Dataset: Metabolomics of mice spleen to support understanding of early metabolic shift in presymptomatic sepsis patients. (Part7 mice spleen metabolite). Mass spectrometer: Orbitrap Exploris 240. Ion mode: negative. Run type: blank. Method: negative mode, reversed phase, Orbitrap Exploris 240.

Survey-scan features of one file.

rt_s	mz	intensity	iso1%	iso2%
876	292.883	3.2e4	-	-
877	384.874	4.9e4	-	-
877	561.865	3.2e4	-	-
877	195.811	2.4e4	-	-
877	525.771	2.3e4	-	-
877	228.897	4.1e4	-	-
877	557.871	3.2e4	-	-
877	535.807	2.9e4	-	-
877	248.922	2.9e4	-	-
877	262.858	2.9e4	-	-
878	463.890	3.8e4	-	-
878	488.778	3.1e4	-	-
878	433.871	3.1e4	-	-
878	147.935	2.8e4	-	-
879	184.890	3.7e4	-	-
879	134.875	3.3e4	-	-
879	500.785	2.5e4	-	-
879	128.871	3.6e4	-	-
879	608.735	3.3e4	-	-
879	191.843	3.1e4	-	-
879	860.677	3.1e4	-	-
879	217.872	2.8e4	-	-
880	130.940	2.7e4	-	-
880	135.895	2.5e4	-	-
881	233.890	3.9e4	-	-
881	355.850	3.9e4	-	-
881	182.902	3.4e4	-	-
881	616.769	3.4e4	-	-
881	766.695	2.9e4	-	-
881	191.932	5.0e4	-	-
881	333.864	2.3e4	-	-
882	178.961	3.6e4	-	-
882	222.841	3.1e4	-	-
882	308.864	2.6e4	-	-
882	557.814	2.5e4	-	-
883	260.902	3.9e4	-	-
883	320.834	3.1e4	-	-
883	201.859	2.9e4	-	-
883	539.825	2.3e4	-	-
883	319.890	3.7e4	-	-
